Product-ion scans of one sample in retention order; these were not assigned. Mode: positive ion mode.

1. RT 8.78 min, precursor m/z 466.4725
97.0688 55
171.1133 56
226.9435 58
264.9459 51
265.9671 65
288.9260 55
327.8770 55
342.7669 53
359.1592 60
366.1347 55
374.9244 56
396.3102 59
414.2540 51
451.8197 59
463.2814 76
463.7847 100
464.1636 51
464.3095 79

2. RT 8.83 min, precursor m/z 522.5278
133.0963 100
235.0907 67
253.1843 65
270.3105 56
270.3334 56
271.1552 61
271.3256 57
297.2204 76
351.2401 55
376.1395 64
387.0337 55
388.8481 88
432.3393 60
455.7410 65
481.3516 56
492.2429 61
519.4530 59
520.5660 64

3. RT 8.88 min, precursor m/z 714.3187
189.0889 18
196.1106 17
204.0809 12
211.1071 14
226.9518 20
234.1458 18
313.1137 13
337.1762 13
382.1727 100
383.1747 26
384.1674 42
385.1754 14
437.1883 13
467.3115 19
543.3173 22
558.6807 16
711.4162 15
712.4190 24

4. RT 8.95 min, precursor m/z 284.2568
95.0855 73
102.0898 100
116.1023 52
123.0796 73
126.1357 67
129.9832 52
136.9060 53
148.9370 56
193.9155 73
196.8329 51
197.8055 56
201.1834 59
223.2392 53
227.8979 51
242.1998 63
260.0759 58
262.8936 53
268.3021 53

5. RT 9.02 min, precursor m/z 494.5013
184.8907 58
218.9258 71
220.9352 70
242.2802 55
261.1222 65
270.3168 62
288.9160 77
361.8795 64
362.9211 58
417.4068 57
429.0560 67
431.2679 100
445.2589 55
446.3134 65
463.2641 75
486.2394 57
492.2997 94
492.5460 72

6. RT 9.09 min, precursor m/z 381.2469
109.1036 90
113.9047 77
136.8620 90
149.0198 77
170.9575 83
170.9965 87
215.0545 83
301.1405 85
305.2356 83
313.2127 81
314.1748 92
325.8812 92
337.3850 100
341.1525 87
343.2431 87
347.1505 98
365.3645 89
378.4097 92

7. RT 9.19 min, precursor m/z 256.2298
147.1143 100
223.1739 92
233.8993 97
256.2263 97

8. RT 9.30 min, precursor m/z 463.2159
166.0913 76
197.0313 61
210.1544 63
316.8394 68
330.9000 76
334.1509 76
350.1782 66
394.2127 63
399.0328 100
417.1675 64
419.3038 78
421.2290 59
426.7517 98
438.1299 73
461.1943 66

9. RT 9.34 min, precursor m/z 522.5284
133.0847 34
158.9666 51
189.0204 48
252.8802 35
270.3189 100
306.8361 38
321.8594 32
363.1789 45
378.8528 39
406.9447 29
416.2490 41
418.9284 29
439.1544 31
456.2885 39
503.3030 43
519.2937 35
519.3979 33
520.3327 35

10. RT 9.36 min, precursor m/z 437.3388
202.8943 81
212.1373 89
221.9180 100
253.8745 83
270.8860 70
276.1873 66
319.0845 75
354.0492 91
355.1582 79
381.3352 75
416.2203 70
416.3502 72
434.3638 70
435.3140 91

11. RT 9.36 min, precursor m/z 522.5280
133.0800 45
184.8852 62
214.1503 65
270.3152 100
271.3218 44
306.9021 62
315.9574 44
437.4046 50
439.1499 51
455.3579 52
457.8579 49
479.2645 87
490.2751 46
506.8053 49
519.3873 48
519.4752 63
520.4876 61
520.5656 48

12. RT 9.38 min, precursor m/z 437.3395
109.0998 47
184.8908 38
207.1022 55
252.8740 45
288.9128 42
292.0462 35
365.7888 39
371.1549 42
374.2470 42
393.3139 39
395.2181 45
417.8584 53
419.3695 100
434.2920 50
434.3932 36
435.2000 71
435.2906 42
435.4142 51

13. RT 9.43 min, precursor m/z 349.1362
129.9928 44
154.0628 59
158.9614 54
191.9095 56
199.0193 44
216.1617 42
238.9658 41
281.0201 44
282.8978 45
288.2607 47
305.2320 45
311.1490 47
323.9444 45
347.0837 48
347.1242 40
347.1684 68
347.2613 100
347.2899 47

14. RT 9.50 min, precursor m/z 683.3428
158.9643 27
158.9869 24
173.1371 26
226.9479 31
382.1748 100
383.1732 60
384.1792 52
385.1948 30
386.2015 25
390.2748 24
454.3756 25
540.8341 24
571.4004 23
583.8862 27
641.8507 24
643.4396 25
648.8614 29
677.9324 27

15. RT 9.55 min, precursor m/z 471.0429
116.0507 40
172.1142 100
182.1284 21
184.9046 13
200.9524 13
215.1158 13
247.1674 13
265.9612 15
288.0357 13
307.8972 14
375.8505 13
428.8014 17
441.7986 15
444.9954 13
466.5168 25
467.5403 21
468.5390 61
469.2870 34

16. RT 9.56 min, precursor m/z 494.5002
109.1000 44
158.9615 34
207.1311 45
226.9500 100
242.2794 38
265.1345 43
288.7948 35
288.9206 46
319.1529 42
327.2620 41
395.7252 41
411.1427 38
429.1723 35
445.2094 38
477.3008 44
490.3205 46
491.2998 39
492.5533 38

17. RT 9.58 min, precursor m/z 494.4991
171.0670 68
226.9533 100
242.2903 68
263.0847 59
268.0619 62
270.3175 94
349.1899 49
359.8887 62
381.7915 47
417.3391 51
419.1172 46
419.6551 62
430.9265 48
450.3424 47
451.0182 48
492.2992 72
492.5462 75
492.7694 51

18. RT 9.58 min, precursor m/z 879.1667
116.0505 6
172.1145 16
226.9534 4
286.0373 4
466.5381 6
471.1045 100
472.1079 27
473.1020 46
474.1058 10
475.1006 6

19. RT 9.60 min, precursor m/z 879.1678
172.1144 7
226.9546 5
471.1039 100
472.1077 25
473.1014 66
474.1045 13
475.0971 7

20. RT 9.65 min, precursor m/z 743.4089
158.9657 82
215.1742 69
226.9527 59
228.9659 88
253.1593 72
362.9082 64
381.3015 100
399.1286 77
410.1993 66
430.9137 91
447.8989 66
469.9299 65
505.3227 58
591.2983 82
605.9071 78
642.6060 68
739.4338 77
741.4258 64

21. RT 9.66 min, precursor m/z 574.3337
133.0804 77
142.9667 87
144.0727 72
161.2096 87
177.1141 87
211.0959 70
220.9328 68
232.1259 93
272.1885 92
303.1085 73
336.2532 80
419.2187 85
437.1487 75
492.4554 72
527.9455 88
565.4013 100
565.9193 88
572.3208 92

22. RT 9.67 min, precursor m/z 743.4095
135.0040 34
158.9635 67
166.1275 34
226.9499 100
232.9819 33
265.9666 37
321.1599 34
363.1650 32
436.2462 35
442.9585 40
503.3643 35
526.3016 37
528.4720 34
537.9113 49
545.3965 35
605.3623 44
679.1086 32
741.4426 39

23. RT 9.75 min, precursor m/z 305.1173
125.1300 55
149.0926 53
158.9664 51
182.9912 55
202.9003 63
204.1578 49
230.9298 50
244.8672 54
266.9646 54
271.2863 63
285.2787 53
292.8255 54
301.1261 57
301.2819 57
302.1252 47
303.1104 53
303.1210 100
303.1895 53

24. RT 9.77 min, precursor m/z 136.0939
98.0910 15
106.0622 26
107.0686 10
116.1024 11
120.0775 15
121.0866 100
122.0902 13
128.9572 9
134.0976 12

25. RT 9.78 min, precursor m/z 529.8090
133.0825 32
176.0627 41
177.1137 34
178.1147 37
197.0201 35
245.1007 40
255.1510 52
262.0653 43
306.8922 30
395.1036 39
395.2264 34
406.7846 29
417.0374 30
521.3700 40
526.2912 38
527.1187 42
527.3195 33
527.3872 100

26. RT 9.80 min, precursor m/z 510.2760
133.0870 8
134.9989 8
141.0553 8
155.0917 7
188.0997 9
203.0305 9
373.2159 10
432.3553 9
445.3261 8
445.8217 8
448.3459 7
471.1010 8
474.1059 9
499.3663 8
507.2028 10
507.3210 22
508.3231 15
508.5748 100

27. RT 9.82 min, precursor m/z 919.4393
226.9467 11
304.9054 8
362.9244 11
440.9040 9
477.2633 12
494.5723 8
522.5961 8
531.2362 15
532.2436 8
559.2329 9
591.2588 100
592.2608 31
593.2657 14
659.2798 29
677.2895 22
678.2930 10
894.8907 9
915.5460 8

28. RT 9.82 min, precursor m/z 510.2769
210.1112 7
226.9541 6
243.1184 6
270.3160 6
292.2404 7
314.7428 6
332.1754 7
353.4289 7
373.2204 8
373.7433 8
423.1220 7
441.2835 6
465.9711 7
487.8014 6
499.3544 10
507.3059 19
508.3330 13
508.5768 100

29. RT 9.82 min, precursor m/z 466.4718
109.1020 49
214.2586 86
226.9490 47
229.0772 47
242.2744 44
255.2815 47
257.1031 47
288.1459 43
327.8668 43
375.8465 40
382.1681 41
397.2358 42
402.7379 44
463.2744 83
463.2946 81
463.7769 100
464.2905 82
464.7731 54

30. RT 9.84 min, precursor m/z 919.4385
226.9520 17
362.9325 12
430.9140 12
465.2178 10
477.2647 11
503.2426 24
508.5736 10
531.2415 40
532.2420 12
559.2214 10
560.2319 11
591.2595 100
592.2629 44
599.2570 10
659.2819 21
660.2932 16
677.2955 31
678.2976 14

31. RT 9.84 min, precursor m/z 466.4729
133.0667 35
181.1230 29
218.0324 41
237.2346 27
240.2690 32
252.1222 27
265.9583 53
288.9270 42
329.2398 99
333.9006 32
342.1955 29
373.3286 28
390.0465 33
393.2162 31
428.2870 38
463.2936 65
463.7738 100
464.2853 34

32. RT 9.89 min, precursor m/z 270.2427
244.2108 100

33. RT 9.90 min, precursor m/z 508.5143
226.9500 61
234.1491 65
248.2854 55
254.0971 52
256.2602 64
284.3286 57
326.3483 57
329.2554 56
342.2558 60
375.1911 60
381.1964 65
437.2334 55
441.3010 65
442.1499 53
457.3228 53
492.5390 59
505.3430 100
506.2648 59

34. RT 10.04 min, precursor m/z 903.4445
158.9664 48
226.9485 100
460.2194 31
505.2215 25
515.2465 27
519.2410 51
520.2465 57
575.2567 34
606.2820 59
607.2769 70
625.2928 37
634.8767 55
635.3051 49
682.6694 25
702.8559 31
722.3765 27
770.8387 47
886.5660 31

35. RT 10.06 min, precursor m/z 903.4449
226.9485 100
265.9602 22
362.9267 39
460.2214 37
492.2476 36
498.9061 25
506.2375 24
519.2372 33
520.2407 53
533.2441 24
593.2745 32
606.2766 36
607.2921 28
634.8726 55
635.2820 26
702.8643 26
770.8503 42
885.5457 26

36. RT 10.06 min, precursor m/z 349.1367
142.1279 75
158.9638 75
283.9125 75
347.1317 88
347.1768 83
347.2466 100

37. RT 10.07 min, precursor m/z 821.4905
158.9632 100
184.8868 58
226.9522 58
265.9545 54
273.2232 54
278.9691 55
315.1204 52
345.9020 52
361.0212 66
362.9232 59
383.1136 52
392.1706 65
430.9131 69
563.4694 55
658.3054 58
669.4557 54
777.8188 58
785.5289 61

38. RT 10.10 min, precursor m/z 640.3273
123.9399 27
184.9748 27
226.9507 100
239.1288 29
239.9941 31
242.9251 38
243.9340 28
259.1136 32
284.2647 29
306.8888 26
311.2928 32
363.9305 26
531.8610 31
569.3094 49
570.2919 34
592.1301 29
620.4158 38
637.5161 31

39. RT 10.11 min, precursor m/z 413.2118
172.0986 38
220.9382 28
221.2222 29
243.0365 29
274.0557 28
283.2723 30
301.1374 72
302.1387 26
303.1460 34
313.2826 29
345.1509 28
353.3273 36
356.3182 28
381.3161 27
410.4716 100
411.2226 28
411.3102 31
411.4742 89

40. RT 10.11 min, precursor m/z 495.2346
138.1005 54
156.1416 63
158.9599 75
226.9487 100
243.2816 57
268.3022 53
270.3123 79
283.1786 65
367.0340 75
383.1055 58
395.1665 65
429.1715 52
459.1535 52
462.2241 73
478.9662 60
492.2424 53
493.5746 73
495.2411 83

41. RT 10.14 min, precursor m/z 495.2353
97.1024 25
147.0807 21
158.9691 20
203.1331 18
226.9505 100
242.2189 20
243.2108 20
294.9304 18
318.7835 19
335.1231 25
362.9266 27
399.0809 18
414.2735 53
462.3021 20
463.2523 21
492.5345 22
493.2361 37
493.3051 20

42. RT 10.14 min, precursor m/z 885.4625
226.9524 5
362.9237 5
413.2652 33
414.2701 8
492.5450 4
494.5648 23
495.2982 100
495.5681 7
496.3016 43
497.3050 10

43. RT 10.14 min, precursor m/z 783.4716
189.0192 5
200.9554 5
226.9499 11
335.1996 5
336.9102 5
362.9279 8
391.3214 12
393.2974 100
394.3000 34
395.2624 5
395.3054 6
405.2589 5
413.2653 50
414.2717 16
415.2712 6
443.1548 5
675.4573 6
781.5290 6

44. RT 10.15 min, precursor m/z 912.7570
413.2646 13
520.4575 5
522.5964 100
523.5977 36
524.6033 7
525.3863 13
526.3872 8
909.6451 4

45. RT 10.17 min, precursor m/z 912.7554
158.9628 6
226.9512 13
362.9212 4
372.9904 6
413.2547 5
414.2833 5
447.9070 5
520.5842 6
522.5980 100
523.5985 59
524.6035 11
525.3887 18
526.3929 6
535.2447 5
585.3531 5
659.2874 5
909.6469 6
910.6538 8

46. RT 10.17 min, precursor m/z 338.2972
100.0726 24
111.0882 28
114.0876 65
121.0991 25
128.1147 27
149.1295 22
156.1346 41
163.1532 25
177.1604 28
181.1588 32
199.2034 24
212.2071 27
219.1974 23
303.3035 61
304.3063 29
321.3141 100
321.3610 25
322.3242 31

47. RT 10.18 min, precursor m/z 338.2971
97.1028 10
111.0787 13
111.1159 14
125.1308 10
128.1061 14
135.1146 12
137.1304 12
139.1440 10
149.1310 11
212.1983 12
226.2162 17
240.2280 14
265.2547 11
282.2866 13
303.3013 63
304.3026 12
321.3125 100
322.3186 21

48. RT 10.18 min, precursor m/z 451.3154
201.1493 13
203.0983 11
227.9516 11
236.9854 14
280.1328 11
288.8920 14
315.1373 11
318.8640 11
321.1277 17
335.8106 13
355.0943 13
367.1593 11
381.2962 12
385.1678 12
393.2066 13
413.2637 100
413.3673 12
414.2617 11

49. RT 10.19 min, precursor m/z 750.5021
219.0550 8
226.9448 10
241.9858 7
294.1644 7
301.1358 26
303.1434 7
337.1391 7
360.3157 8
413.2636 100
413.3673 7
414.2670 21
418.8954 9
435.2971 10
456.8450 7
467.3881 7
483.2906 8
611.0632 7
744.1293 10

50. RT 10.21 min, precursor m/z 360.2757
135.8995 13
152.0684 15
158.9633 52
159.9659 12
176.9690 11
204.2170 12
222.1313 11
226.9500 100
265.1432 15
267.2631 10
314.8512 12
330.3817 12
341.3020 14
343.2036 18
357.1932 11
357.2257 16
358.1490 11
358.2320 15

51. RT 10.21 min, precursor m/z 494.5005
113.1327 34
158.9630 98
187.0557 38
224.0481 36
226.9510 100
285.0260 39
318.7787 34
349.1651 36
352.8893 38
361.3211 37
362.9206 45
425.3665 37
455.1326 58
456.3177 42
491.2501 34
492.2725 39
492.4402 36
492.5501 95

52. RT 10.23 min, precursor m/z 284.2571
97.1022 60
111.0789 67
139.1501 65
147.1190 73
166.0911 68
197.8280 90
199.9943 68
207.1279 67
211.1042 80
215.0513 62
216.9169 80
240.2345 100
266.2834 92
268.1622 60
268.2567 67
275.8638 62
282.2011 72
282.2854 68

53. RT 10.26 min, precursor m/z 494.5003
169.0513 31
220.9294 24
223.1679 25
226.9493 100
270.3179 31
291.0066 32
343.0767 21
357.1713 25
422.2461 26
427.2964 25
437.2296 25
450.5058 24
453.4880 35
491.2876 24
491.4333 20
492.2734 22
492.3794 24
492.5454 62

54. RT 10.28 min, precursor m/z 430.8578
158.9607 13
159.9713 8
210.1139 8
226.0455 7
226.9507 100
227.9560 10
283.1687 7
294.9332 6
305.1274 7
312.3080 8
320.8574 9
362.9233 6
365.1118 8
415.2499 8
416.2548 11
428.2823 15
429.2657 9
429.3188 28

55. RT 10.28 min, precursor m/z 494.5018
158.9638 37
177.1097 37
220.9265 32
226.9490 100
257.2050 31
288.9399 35
289.9690 30
357.1414 35
377.8856 37
428.2778 32
430.2978 38
436.2617 39
463.2751 33
471.7976 41
479.4892 31
492.3354 35
492.5485 34
492.7761 41

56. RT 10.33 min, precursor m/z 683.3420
215.1102 55
216.9262 80
273.1499 100
300.9821 68
304.1523 75
307.1892 56
311.2969 60
385.2203 56
481.1299 63
541.5233 57
545.8890 59
597.3279 67
616.9279 56
620.9077 63
634.8675 72
663.4268 60
680.4274 77
681.4124 75

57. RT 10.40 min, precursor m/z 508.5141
103.0650 65
158.9692 68
172.1156 73
198.9598 59
199.0918 60
227.9696 64
243.9382 60
256.2613 100
256.3065 56
284.3412 81
306.9135 75
371.1606 75
437.2463 63
439.1488 68
442.4457 55
474.4693 61
505.2118 81
506.2901 67

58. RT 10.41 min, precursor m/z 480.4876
170.1930 76
197.9956 69
226.9489 69
228.2611 57
240.2649 63
244.2816 58
309.2698 67
322.8844 57
323.1883 79
413.2603 57
427.2852 78
437.2130 57
441.1283 58
464.5192 63
477.2036 66
477.3578 69
477.7732 100
478.2745 61

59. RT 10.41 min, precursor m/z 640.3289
90.9730 48
226.9453 100
234.1180 47
253.0571 41
265.9572 42
270.9809 41
306.8915 46
311.2921 44
318.9422 45
413.3754 41
437.1922 52
437.9123 45
440.1510 43
471.0991 47
507.1366 40
570.3096 71
636.5855 47
638.4157 40

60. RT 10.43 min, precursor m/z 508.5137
144.0795 61
159.8504 55
214.1621 60
228.9563 68
239.2331 58
256.2611 95
270.3173 97
282.3053 65
308.8959 55
419.1769 55
437.2231 84
438.2376 55
441.2679 65
441.3002 73
455.3838 59
478.1435 58
505.3689 73
506.3281 100

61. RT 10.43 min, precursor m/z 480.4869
158.9662 71
174.1589 76
242.2783 94
249.1478 100
250.1853 88
256.2968 65
270.2775 94
270.3135 76
271.1221 78
281.1698 90
312.9868 78
321.9273 84
325.0909 88
410.1902 82
460.2840 82
477.1434 76
477.3418 82
478.5249 94

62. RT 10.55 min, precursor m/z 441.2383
128.8453 46
226.9505 42
238.9075 44
262.1011 44
304.9785 48
306.8946 67
309.9080 43
324.9015 44
356.1612 46
372.1643 66
383.0634 51
389.9637 57
399.2120 61
403.3053 46
438.2368 100
438.2885 50
439.2361 43
439.2647 74

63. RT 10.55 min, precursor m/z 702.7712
158.9624 21
189.0865 9
226.9496 80
249.1484 9
269.2389 10
354.8332 9
362.9193 23
363.9574 12
430.9124 100
498.8987 13
507.3311 9
566.8895 38
567.4631 12
569.8357 9
631.8286 9
670.0950 9
698.9802 9
699.4532 14

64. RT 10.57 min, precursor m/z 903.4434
158.9636 43
226.9501 100
362.9238 45
430.9117 24
460.2212 45
480.5486 37
492.2484 32
493.2574 33
520.2490 73
548.2697 23
550.2775 29
606.2786 68
607.2910 25
634.8708 29
635.2891 26
635.8679 31
702.8819 29
771.8473 33

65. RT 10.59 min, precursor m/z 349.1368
119.0824 37
149.0227 50
178.1127 50
199.1013 40
203.1051 37
218.1885 37
225.0334 37
262.2241 39
281.9109 43
285.1453 38
289.1508 37
306.2209 51
318.1593 47
318.6794 76
347.1307 81
347.1671 100
347.1978 41
347.3072 39

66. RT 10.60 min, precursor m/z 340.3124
123.0823 72
134.1018 77
135.0065 75
171.1349 66
184.8943 74
270.9727 81
273.1420 89
301.0654 77
301.1345 74
321.1866 66
338.1026 94
338.3397 100

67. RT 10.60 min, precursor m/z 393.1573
149.0222 70
150.0299 89
251.0432 96
256.8806 75
265.9652 75
279.9413 100
281.1945 85
323.1473 66
378.3088 74
390.2554 75
391.1836 100
391.3134 85

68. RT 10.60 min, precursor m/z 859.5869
158.9695 13
226.9556 39
243.9487 21
265.9603 19
362.9286 22
377.3110 12
440.2913 15
441.2974 100
441.3817 17
442.3017 54
443.2982 15
449.3513 13
461.3506 14
462.3688 12
522.5943 33
523.5929 14
634.8885 13
673.5313 15

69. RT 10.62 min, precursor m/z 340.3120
134.9992 83
136.0095 77
201.8567 98
211.1948 100
226.9478 87
235.0947 79
321.3188 77
338.3394 79

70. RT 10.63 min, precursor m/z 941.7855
135.0043 6
158.9620 8
226.9495 15
265.9586 13
362.9286 10
430.9200 7
469.9239 6
522.5969 100
523.6010 41
524.6007 12
530.5194 6
566.9532 6
568.8562 6
605.9283 6
608.7625 6
770.8471 10
829.2134 6
877.8573 6

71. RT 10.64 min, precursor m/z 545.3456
127.0384 49
171.1583 55
213.0377 67
254.8849 53
293.1284 97
294.1466 48
311.2306 52
319.1445 100
323.1436 52
333.1655 94
334.1701 49
376.2487 73
419.2810 79
419.4028 48
439.2605 58
442.3001 53
481.2650 80
543.3079 77

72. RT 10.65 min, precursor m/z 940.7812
174.9351 7
226.9514 32
242.9259 7
291.9554 6
296.2171 6
298.8633 11
356.1469 6
363.9316 6
432.9159 6
475.3260 6
503.3022 6
522.5934 100
522.6586 7
523.5992 63
524.6038 17
566.8911 11
702.8501 9
870.8023 6

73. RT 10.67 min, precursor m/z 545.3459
125.1058 42
130.1607 40
155.0661 38
158.9642 39
186.1379 44
188.0757 43
242.2748 38
293.1374 59
294.1350 36
311.1320 37
342.1532 37
419.2748 36
441.3136 100
449.1988 36
479.3640 42
503.3383 40
543.2471 39
543.3901 50

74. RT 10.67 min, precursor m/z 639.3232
175.9549 57
226.9492 100
241.1364 49
243.9438 49
294.9272 58
299.1933 41
368.2827 71
368.9665 43
391.3522 44
459.7946 48
465.9890 44
498.8922 45
555.2965 43
569.3104 56
578.5229 46
606.8237 46
635.4592 60
639.3141 56

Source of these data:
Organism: Cyanobacteria
Instrument: maXis
Preparation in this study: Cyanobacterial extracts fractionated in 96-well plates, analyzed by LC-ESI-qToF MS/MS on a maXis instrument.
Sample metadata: method: LC-ESI-qToF MS/MS, maXis
Dataset: Cyanobacteria
MassIVE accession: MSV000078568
